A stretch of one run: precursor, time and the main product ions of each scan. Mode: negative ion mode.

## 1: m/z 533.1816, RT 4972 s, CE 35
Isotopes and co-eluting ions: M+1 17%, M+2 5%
peaks <- data.frame(x = c(193.0459, 219.1502, 297.1502, 339.1866, 341.2704, 359.7341, 387.1880, 430.1702, 441.4238, 470.0635, 475.1489, 482.1888, 487.3604, 489.0011, 496.4963, 497.3299, 498.1622, 515.5026),
  relInt = c(53, 7, 19, 10, 8, 14, 19, 10, 20, 6, 7, 7, 13, 100, 36, 10, 18, 22))

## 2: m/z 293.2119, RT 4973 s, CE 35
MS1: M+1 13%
peaks <- data.frame(x = c(211.1818, 223.1808, 249.2600, 265.2953, 275.2732),
  relInt = c(5, 92, 9, 5, 100))

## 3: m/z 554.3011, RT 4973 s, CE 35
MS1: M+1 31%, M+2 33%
peaks <- data.frame(x = c(490.3431, 504.3611, 508.4221, 511.5468, 521.4428),
  relInt = c(8, 100, 8, 5, 4))

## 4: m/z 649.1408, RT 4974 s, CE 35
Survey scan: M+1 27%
peaks <- data.frame(x = c(353.1199, 447.6611, 479.0550, 505.2294, 564.3110, 565.4991, 594.6638, 603.1996, 605.3293, 631.0886),
  relInt = c(4, 5, 4, 8, 34, 10, 4, 9, 100, 8))

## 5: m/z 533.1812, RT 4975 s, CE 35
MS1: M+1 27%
peaks <- data.frame(x = c(193.1195, 242.7908, 253.2464, 278.0078, 339.1989, 369.2198, 425.3040, 448.6893, 468.2880, 479.4173, 481.3170, 486.9737, 488.4189, 497.1263, 498.2309, 514.9397, 515.6021, 517.7772),
  relInt = c(100, 10, 16, 12, 27, 13, 11, 11, 11, 18, 9, 19, 15, 14, 11, 9, 22, 12))

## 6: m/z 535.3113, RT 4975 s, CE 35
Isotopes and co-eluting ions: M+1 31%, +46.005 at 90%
peaks <- data.frame(x = c(253.2781, 435.3652, 489.1293, 491.4615, 496.9983, 517.2883),
  relInt = c(72, 5, 100, 5, 5, 8))

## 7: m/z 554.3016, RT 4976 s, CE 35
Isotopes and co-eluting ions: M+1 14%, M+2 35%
peaks <- data.frame(x = c(504.3347, 526.1270),
  relInt = c(100, 5))

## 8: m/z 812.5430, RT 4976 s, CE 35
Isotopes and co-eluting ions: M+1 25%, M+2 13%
peaks <- data.frame(x = c(293.3109, 459.2404, 504.4499),
  relInt = c(37, 5, 100))

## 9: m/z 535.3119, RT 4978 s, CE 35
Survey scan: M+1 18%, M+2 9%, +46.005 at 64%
peaks <- data.frame(x = c(253.1992, 489.2043),
  relInt = c(42, 100))

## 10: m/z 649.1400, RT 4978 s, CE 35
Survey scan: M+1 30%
peaks <- data.frame(x = c(286.9878, 446.5377, 504.3067, 531.1336, 551.5549, 564.2141, 575.4437, 587.7495, 603.1774, 604.8416, 605.4524, 617.2220, 631.3441),
  relInt = c(5, 7, 5, 7, 7, 74, 14, 10, 16, 28, 100, 6, 7))

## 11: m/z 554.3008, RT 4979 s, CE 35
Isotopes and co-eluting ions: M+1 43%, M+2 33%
peaks <- data.frame(x = c(260.0526, 408.1352, 435.9933, 441.9476, 481.5416, 504.4262, 508.1853, 512.1906, 535.4422),
  relInt = c(5, 12, 4, 6, 5, 100, 7, 5, 8))

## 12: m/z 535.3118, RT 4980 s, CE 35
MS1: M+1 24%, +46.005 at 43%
peaks <- data.frame(x = c(253.1898, 489.1144, 491.3759, 517.4379),
  relInt = c(40, 100, 7, 6))

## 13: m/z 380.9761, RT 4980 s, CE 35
peaks <- data.frame(x = c(118.9859, 169.0630, 230.9869, 241.1930, 271.1532, 277.7999, 287.1231, 307.3303, 312.1387, 316.8016, 318.9038, 321.1633, 323.1526, 335.2902, 337.3845, 345.0941, 362.6942, 363.3757),
  relInt = c(44, 100, 45, 13, 36, 11, 10, 13, 15, 11, 14, 23, 21, 22, 10, 10, 29, 66))

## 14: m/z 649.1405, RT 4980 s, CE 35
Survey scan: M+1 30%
peaks <- data.frame(x = c(315.2017, 351.3620, 353.3582, 504.3755, 507.2703, 519.1661, 564.3452, 565.2651, 602.9603, 605.2767, 612.2308, 630.9423, 643.1563),
  relInt = c(5, 10, 12, 13, 4, 7, 45, 10, 10, 100, 10, 10, 8))

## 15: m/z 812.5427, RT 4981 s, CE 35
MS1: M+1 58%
peaks <- data.frame(x = c(279.2828, 293.3381, 504.3548, 794.2102),
  relInt = c(58, 18, 100, 4))

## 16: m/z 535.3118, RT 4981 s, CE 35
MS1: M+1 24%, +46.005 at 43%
peaks <- data.frame(x = c(253.2852, 254.2983, 260.9586, 353.1519, 408.0883, 490.0345, 490.9415, 500.0651, 501.5151),
  relInt = c(20, 21, 4, 6, 4, 100, 5, 12, 7))

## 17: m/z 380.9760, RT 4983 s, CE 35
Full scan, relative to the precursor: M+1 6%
peaks <- data.frame(x = c(118.8700, 168.9560, 180.7860, 217.0298, 230.9878, 249.0130, 285.1792, 293.2154, 294.1319, 295.1782, 309.2578, 321.2557, 334.2644, 339.1985, 354.8750, 361.1262, 363.4281, 365.3427),
  relInt = c(62, 46, 17, 13, 33, 14, 18, 25, 59, 12, 24, 12, 24, 61, 11, 25, 100, 39))

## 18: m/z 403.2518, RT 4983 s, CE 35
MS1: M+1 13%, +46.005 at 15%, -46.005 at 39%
peaks <- data.frame(x = c(152.9669, 158.8308, 191.1172, 243.0466, 262.0690, 290.1221, 315.2299, 339.2784, 356.0757, 357.2007, 358.0033, 385.0050, 387.3519),
  relInt = c(95, 6, 5, 4, 8, 5, 4, 97, 4, 100, 5, 21, 9))

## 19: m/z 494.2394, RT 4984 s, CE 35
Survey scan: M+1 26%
peaks <- data.frame(x = c(309.0499, 310.0336, 341.9169, 375.2939, 414.7451, 431.3146, 437.2739, 440.3131, 446.8974, 456.2829, 458.2462, 473.8599, 475.7033, 476.4570, 477.4437, 479.2849),
  relInt = c(5, 5, 5, 6, 7, 100, 6, 5, 6, 53, 28, 7, 12, 11, 6, 5))

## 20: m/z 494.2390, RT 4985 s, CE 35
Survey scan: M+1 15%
peaks <- data.frame(x = c(351.4357, 431.3133, 448.3568, 456.3726, 458.2727, 475.4593, 476.2557, 479.2451),
  relInt = c(5, 100, 5, 17, 18, 13, 9, 5))

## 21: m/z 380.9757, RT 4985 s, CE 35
peaks <- data.frame(x = c(118.9871, 155.0191, 169.1329, 179.9126, 198.9846, 216.1717, 231.1215, 268.9507, 293.1943, 295.2939, 321.1966, 335.1827, 337.1804, 339.1131, 345.3254, 353.2628, 361.2386, 363.3152),
  relInt = c(23, 16, 96, 17, 15, 17, 19, 18, 23, 36, 100, 38, 22, 28, 28, 18, 16, 69))

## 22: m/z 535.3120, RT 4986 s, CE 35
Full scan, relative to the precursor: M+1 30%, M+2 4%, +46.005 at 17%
peaks <- data.frame(x = c(253.2439, 254.2134, 313.9998, 446.0574, 490.2008, 500.0168, 509.4457),
  relInt = c(16, 17, 6, 6, 100, 9, 5))

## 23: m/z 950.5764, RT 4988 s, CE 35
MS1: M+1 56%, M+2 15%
peaks <- data.frame(x = c(431.2666, 495.2753, 504.3341, 544.6954, 621.6205, 647.3167, 658.4811, 695.8829, 773.0873, 890.3126, 891.8329, 904.3820, 906.6501, 918.2121, 920.1269, 930.2681),
  relInt = c(100, 4, 36, 7, 13, 6, 14, 5, 9, 5, 8, 7, 6, 5, 7, 5))

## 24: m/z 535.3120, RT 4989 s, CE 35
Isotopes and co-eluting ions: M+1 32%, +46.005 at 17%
peaks <- data.frame(x = c(253.2573, 254.3141, 309.2572, 452.2562, 466.9153, 474.5620, 478.6792, 490.1218, 493.3660, 500.2399, 518.3983),
  relInt = c(17, 21, 7, 8, 4, 4, 4, 100, 4, 9, 10))

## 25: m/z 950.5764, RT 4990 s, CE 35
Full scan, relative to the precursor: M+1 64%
peaks <- data.frame(x = c(431.2670, 504.4879, 695.6415, 882.4440, 932.3978),
  relInt = c(100, 12, 7, 5, 12))

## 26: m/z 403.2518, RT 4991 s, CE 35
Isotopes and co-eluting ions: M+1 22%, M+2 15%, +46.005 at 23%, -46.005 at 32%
peaks <- data.frame(x = c(152.9926, 171.0920, 339.2864, 357.1184, 373.1656, 385.2707),
  relInt = c(71, 9, 83, 100, 5, 25))

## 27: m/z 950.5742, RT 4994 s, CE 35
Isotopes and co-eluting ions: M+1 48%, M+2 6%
peaks <- data.frame(x = c(431.3729, 788.3495, 906.4382, 932.1931),
  relInt = c(100, 14, 6, 8))

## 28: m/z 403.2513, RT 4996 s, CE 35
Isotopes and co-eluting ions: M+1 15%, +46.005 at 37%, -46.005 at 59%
peaks <- data.frame(x = c(153.0021, 313.3152, 323.2688, 329.2321, 339.2391, 344.9464, 357.2621, 385.2620, 387.2862),
  relInt = c(56, 5, 6, 4, 91, 4, 100, 40, 6))

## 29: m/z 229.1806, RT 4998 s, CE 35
peaks <- data.frame(x = c(134.9665, 167.1006, 169.0964, 174.0145, 185.1389, 187.1914, 190.8915, 193.1258, 196.9171, 200.9859, 209.0971, 211.1217, 213.0136),
  relInt = c(21, 14, 15, 21, 59, 6, 6, 12, 23, 5, 40, 100, 14))

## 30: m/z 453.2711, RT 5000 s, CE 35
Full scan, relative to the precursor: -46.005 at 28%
peaks <- data.frame(x = c(144.9874, 307.3657, 333.3470, 407.3676, 409.3421, 435.1564),
  relInt = c(5, 9, 5, 100, 15, 9))

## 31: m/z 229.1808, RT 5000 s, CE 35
peaks <- data.frame(x = c(139.0692, 145.1202, 171.1826, 174.1236, 181.0971, 183.2189, 184.9145, 186.9463, 201.8056, 209.1497, 210.9110, 213.0976),
  relInt = c(5, 9, 18, 21, 21, 77, 51, 18, 5, 19, 100, 19))

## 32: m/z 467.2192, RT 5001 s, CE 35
peaks <- data.frame(x = c(255.1339, 350.6999, 377.7369, 403.4428, 420.6960, 423.3739, 430.8055, 431.4445, 449.3289, 450.2728),
  relInt = c(12, 4, 7, 6, 8, 9, 6, 20, 100, 36))

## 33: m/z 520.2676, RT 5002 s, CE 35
peaks <- data.frame(x = c(153.0695, 433.3573, 474.3693, 482.0012, 484.1468, 501.1783, 502.2928),
  relInt = c(9, 100, 4, 4, 6, 9, 5))

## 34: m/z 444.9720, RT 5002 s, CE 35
peaks <- data.frame(x = c(381.0450, 427.4603),
  relInt = c(100, 5))

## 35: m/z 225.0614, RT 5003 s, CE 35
peaks <- data.frame(x = c(179.0259, 197.1310, 207.1131, 209.0477),
  relInt = c(23, 5, 100, 10))

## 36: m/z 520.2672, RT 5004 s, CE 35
peaks <- data.frame(x = c(152.8876, 433.3663, 484.0640),
  relInt = c(9, 100, 5))

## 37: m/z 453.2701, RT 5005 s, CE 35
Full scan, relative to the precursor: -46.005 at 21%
peaks <- data.frame(x = c(307.2004, 407.4517, 409.4457, 435.3835),
  relInt = c(5, 100, 7, 6))

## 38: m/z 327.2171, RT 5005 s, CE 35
peaks <- data.frame(x = c(171.0683, 201.1503, 213.2163, 265.2668, 291.2395, 309.2739),
  relInt = c(12, 13, 27, 6, 10, 100))

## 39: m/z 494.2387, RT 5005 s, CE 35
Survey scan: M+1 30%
peaks <- data.frame(x = c(409.2273, 423.1445, 431.0955, 432.4388, 449.1311, 451.2656, 457.1867, 459.2107, 476.7271, 477.7933),
  relInt = c(5, 5, 79, 100, 9, 8, 12, 8, 19, 8))

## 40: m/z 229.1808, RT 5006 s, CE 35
peaks <- data.frame(x = c(125.0572, 129.9616, 144.9296, 151.0861, 167.0268, 171.1247, 173.9482, 180.8448, 183.2356, 185.1161, 187.0160, 197.0595, 200.8544, 208.9588, 210.1923, 211.1485, 213.1648, 214.2395),
  relInt = c(4, 7, 10, 10, 7, 5, 12, 12, 54, 25, 8, 9, 5, 55, 4, 100, 18, 9))

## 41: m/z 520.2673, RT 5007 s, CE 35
peaks <- data.frame(x = c(152.9813, 433.3129),
  relInt = c(6, 100))

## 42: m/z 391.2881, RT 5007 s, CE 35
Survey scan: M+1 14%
peaks <- data.frame(x = c(327.3785, 345.1569, 373.3056),
  relInt = c(7, 100, 18))

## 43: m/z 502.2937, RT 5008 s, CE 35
peaks <- data.frame(x = c(305.3674),
  relInt = c(100))

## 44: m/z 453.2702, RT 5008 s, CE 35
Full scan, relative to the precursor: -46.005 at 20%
peaks <- data.frame(x = c(145.0419, 407.3716, 409.3264, 435.2002),
  relInt = c(6, 100, 7, 4))

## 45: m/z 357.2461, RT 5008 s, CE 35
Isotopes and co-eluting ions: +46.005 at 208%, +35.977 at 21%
peaks <- data.frame(x = c(257.1823, 271.2388, 323.3363, 339.2893, 341.1808),
  relInt = c(4, 5, 18, 100, 6))

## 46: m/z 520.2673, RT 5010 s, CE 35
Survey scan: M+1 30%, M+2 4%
peaks <- data.frame(x = c(152.9219, 433.2471, 434.4240, 453.4104, 483.1697, 503.4800),
  relInt = c(10, 22, 100, 5, 4, 9))

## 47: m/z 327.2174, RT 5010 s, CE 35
peaks <- data.frame(x = c(171.0241, 201.1269, 213.1563, 265.2637, 291.1762, 309.3120),
  relInt = c(14, 16, 18, 4, 10, 100))

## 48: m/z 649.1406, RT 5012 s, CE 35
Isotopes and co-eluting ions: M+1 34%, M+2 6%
peaks <- data.frame(x = c(301.0507, 414.2401, 418.2313, 505.5430, 564.1735, 605.2488, 630.3951),
  relInt = c(4, 4, 5, 4, 6, 100, 8))

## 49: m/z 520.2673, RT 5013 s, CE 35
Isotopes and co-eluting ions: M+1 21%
peaks <- data.frame(x = c(153.0427, 433.3120, 434.2669, 467.5723, 475.2603, 503.5914),
  relInt = c(10, 33, 100, 4, 5, 5))

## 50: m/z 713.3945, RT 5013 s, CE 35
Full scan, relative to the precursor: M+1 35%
peaks <- data.frame(x = c(397.2999, 440.9791, 459.1851, 460.4225, 530.3530, 571.2452, 624.2938, 667.3792, 694.2760, 695.2205),
  relInt = c(8, 5, 6, 5, 5, 4, 7, 100, 13, 13))

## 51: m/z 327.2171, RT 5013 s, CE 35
peaks <- data.frame(x = c(171.0841, 201.2172, 213.2301, 227.1926, 291.2681, 309.2858),
  relInt = c(14, 15, 27, 4, 16, 100))

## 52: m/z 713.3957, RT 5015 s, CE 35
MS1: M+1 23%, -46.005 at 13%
peaks <- data.frame(x = c(251.2295, 397.2315, 455.0060, 460.4937, 537.9985, 557.3016, 667.3819, 695.0532, 696.3064),
  relInt = c(6, 14, 5, 4, 6, 4, 100, 11, 6))

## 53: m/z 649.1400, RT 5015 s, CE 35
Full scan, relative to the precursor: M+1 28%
peaks <- data.frame(x = c(423.2936, 439.1673, 441.4440, 447.5367, 457.1080, 509.3095, 538.3250, 542.7654, 581.1230, 604.6168, 605.3049, 613.3036, 621.3155, 631.2193),
  relInt = c(6, 9, 7, 8, 7, 6, 5, 4, 5, 13, 100, 5, 6, 19))

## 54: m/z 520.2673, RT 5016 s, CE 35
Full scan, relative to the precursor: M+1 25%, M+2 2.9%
peaks <- data.frame(x = c(152.9878, 375.2421, 433.2627, 434.4082),
  relInt = c(12, 6, 25, 100))

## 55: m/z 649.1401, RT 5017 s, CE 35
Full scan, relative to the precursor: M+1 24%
peaks <- data.frame(x = c(329.3761, 441.4273, 605.4008, 630.6724),
  relInt = c(5, 9, 100, 4))

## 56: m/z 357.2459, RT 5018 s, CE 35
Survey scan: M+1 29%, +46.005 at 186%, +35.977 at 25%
peaks <- data.frame(x = c(215.0993, 257.1953, 271.2566, 299.2162, 313.2807, 315.3831, 323.3980, 339.3778, 341.2680),
  relInt = c(4, 6, 4, 5, 6, 5, 17, 100, 10))

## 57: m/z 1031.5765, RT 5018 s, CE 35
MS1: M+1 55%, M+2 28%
peaks <- data.frame(x = c(298.7893, 345.9154, 579.4224, 722.5060, 801.7726, 831.2194, 839.5955, 850.4055, 889.0677, 941.3254, 947.5654, 955.5637, 967.2981, 969.7793, 985.0547, 1013.0811),
  relInt = c(10, 20, 15, 14, 15, 22, 47, 33, 20, 6, 30, 51, 29, 100, 10, 59))

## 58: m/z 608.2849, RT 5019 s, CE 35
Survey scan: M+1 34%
peaks <- data.frame(x = c(328.1151, 346.1743),
  relInt = c(4, 100))

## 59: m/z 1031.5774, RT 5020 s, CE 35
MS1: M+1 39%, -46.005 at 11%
peaks <- data.frame(x = c(657.1493, 819.0710, 852.9020, 857.5820, 909.8651, 915.3212, 953.7759, 969.6282, 995.3979, 1014.0503),
  relInt = c(44, 15, 45, 56, 70, 54, 22, 37, 100, 27))

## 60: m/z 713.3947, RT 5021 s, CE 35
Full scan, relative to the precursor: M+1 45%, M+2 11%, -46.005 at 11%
peaks <- data.frame(x = c(322.2193, 334.6660, 397.1402, 465.5498, 471.3395, 497.3535, 506.5696, 630.5352, 654.5538, 663.7430, 668.5075, 670.2274, 676.4721, 678.2814, 684.3118, 695.7044, 697.3890, 705.0638),
  relInt = c(4, 12, 5, 8, 14, 4, 5, 18, 4, 9, 100, 11, 15, 9, 7, 17, 10, 21))

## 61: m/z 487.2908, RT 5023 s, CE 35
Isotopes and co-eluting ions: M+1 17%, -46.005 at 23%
peaks <- data.frame(x = c(277.3394, 441.0327, 470.2595),
  relInt = c(33, 100, 5))

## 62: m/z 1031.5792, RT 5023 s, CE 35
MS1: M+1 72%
peaks <- data.frame(x = c(465.4172, 673.5388, 705.2031, 759.2651, 761.3007, 906.2765, 965.4208, 969.7118, 970.4469, 993.6864, 1008.9431, 1012.1144),
  relInt = c(24, 32, 30, 20, 32, 29, 23, 9, 60, 17, 33, 100))

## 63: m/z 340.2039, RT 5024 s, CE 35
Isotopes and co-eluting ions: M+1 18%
peaks <- data.frame(x = c(134.9851, 136.0222, 183.1759, 189.1081, 206.9014, 208.0685, 215.0839, 243.2964, 244.1046, 256.9989, 295.9696, 297.2390, 321.2912, 322.3012, 323.3739, 324.3345),
  relInt = c(6, 10, 14, 100, 11, 9, 6, 5, 7, 8, 8, 10, 33, 51, 12, 7))

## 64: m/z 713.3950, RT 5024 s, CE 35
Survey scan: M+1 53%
peaks <- data.frame(x = c(224.9015, 322.4016, 363.4030, 445.6529, 478.2844, 481.4951, 549.6870, 590.2196, 614.2770, 618.3782, 630.1694, 651.3369, 668.2381, 670.3995, 684.6276, 696.6022, 697.8197),
  relInt = c(6, 12, 7, 5, 20, 13, 9, 19, 6, 8, 10, 12, 100, 23, 7, 33, 13))

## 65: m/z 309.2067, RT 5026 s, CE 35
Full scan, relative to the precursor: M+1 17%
peaks <- data.frame(x = c(155.0323, 171.1761, 193.0519, 209.1372, 263.2581, 265.2523, 291.3275),
  relInt = c(6, 16, 9, 5, 6, 5, 100))

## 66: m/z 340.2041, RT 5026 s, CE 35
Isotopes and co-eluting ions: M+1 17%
peaks <- data.frame(x = c(134.9761, 136.0143, 169.8132, 183.1555, 189.1469, 208.1376, 219.0581, 228.1605, 241.0234, 242.2117, 243.1267, 244.1089, 257.2148, 297.2770, 320.3317, 321.3901, 322.2703, 323.3338),
  relInt = c(34, 5, 6, 21, 100, 26, 6, 7, 6, 6, 15, 16, 9, 7, 5, 34, 51, 25))

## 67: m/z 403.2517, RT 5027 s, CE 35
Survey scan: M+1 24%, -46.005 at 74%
peaks <- data.frame(x = c(152.9713, 339.3392, 357.2606, 359.1765, 384.8272, 387.3800),
  relInt = c(39, 100, 69, 4, 11, 13))

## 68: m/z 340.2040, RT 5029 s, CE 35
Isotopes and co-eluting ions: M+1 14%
peaks <- data.frame(x = c(135.0521, 183.0182, 189.1681, 207.2085, 208.1190, 218.9867, 243.1688, 244.0198, 268.1708, 277.2481, 321.2365, 322.1951, 323.1575, 324.3285),
  relInt = c(18, 5, 100, 12, 7, 5, 7, 8, 5, 4, 43, 48, 6, 9))

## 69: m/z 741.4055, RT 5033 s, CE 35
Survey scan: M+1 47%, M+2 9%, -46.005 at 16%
peaks <- data.frame(x = c(295.2924, 299.2085, 433.2717, 445.4350, 505.4736, 540.3358, 541.6088, 569.5510, 663.2428, 667.2401, 669.4078, 677.2076, 695.2009, 697.1838, 705.1772, 709.5814, 723.6748, 737.7432),
  relInt = c(30, 26, 39, 19, 89, 18, 30, 48, 33, 32, 18, 24, 17, 38, 26, 19, 100, 21))

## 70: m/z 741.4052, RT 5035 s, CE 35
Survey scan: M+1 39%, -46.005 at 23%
peaks <- data.frame(x = c(291.1364, 299.1398, 405.2871, 413.4142, 433.4853, 505.4669, 621.5049, 638.5954, 651.3126, 660.9579, 672.5386, 676.8387, 687.5883, 694.9592, 704.9724, 722.8001, 723.5386, 725.1302),
  relInt = c(25, 17, 14, 19, 8, 100, 7, 12, 12, 11, 9, 8, 15, 50, 45, 15, 8, 10))

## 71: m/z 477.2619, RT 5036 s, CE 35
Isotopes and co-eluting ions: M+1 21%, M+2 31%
peaks <- data.frame(x = c(277.3358, 279.3387, 393.1444, 413.0309, 430.7915, 433.3342, 435.4328, 441.1150, 459.1853),
  relInt = c(100, 29, 53, 29, 6, 11, 5, 19, 10))

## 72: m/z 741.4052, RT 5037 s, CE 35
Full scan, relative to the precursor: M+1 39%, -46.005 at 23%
peaks <- data.frame(x = c(277.2810, 291.2668, 412.6674, 444.1910, 447.4035, 483.5196, 484.8738, 505.3148, 608.8704, 632.4337, 642.7147, 650.5231, 658.5189, 678.2157, 696.2850, 698.2075, 718.9159, 724.2366),
  relInt = c(30, 25, 24, 12, 15, 6, 27, 100, 16, 6, 10, 27, 8, 24, 14, 10, 12, 40))

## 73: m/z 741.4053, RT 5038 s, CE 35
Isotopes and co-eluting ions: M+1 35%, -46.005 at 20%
peaks <- data.frame(x = c(251.0145, 279.2982, 307.2254, 483.4857, 485.2109, 505.2917, 545.4174, 568.7147, 571.3810, 605.3293, 649.2720, 665.2718, 671.1029, 677.3310, 682.9788, 695.1442, 696.9594, 723.4809),
  relInt = c(27, 24, 18, 32, 27, 58, 19, 20, 18, 17, 47, 21, 65, 100, 45, 35, 22, 35))

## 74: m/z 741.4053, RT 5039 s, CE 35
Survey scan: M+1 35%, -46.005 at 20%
peaks <- data.frame(x = c(209.2471, 275.2254, 295.2785, 299.1266, 456.7665, 464.5453, 480.2955, 505.3995, 532.4988, 559.4805, 616.2602, 674.6754, 678.4507, 696.0507, 696.7169, 698.5594, 710.2480, 724.4802),
  relInt = c(21, 23, 16, 18, 27, 24, 19, 100, 24, 14, 27, 20, 63, 66, 24, 26, 43, 33))

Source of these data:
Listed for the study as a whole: Petroselinum crispum, blank sample
Mass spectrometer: LTQ-FT (Thermo Fisher Scientific)
Sample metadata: treatment: cultivation shelf grown; tissue: shoot; organism: Petroselinum crispum; cultivar: Paramount
Study: LC-MS analysis of parsley
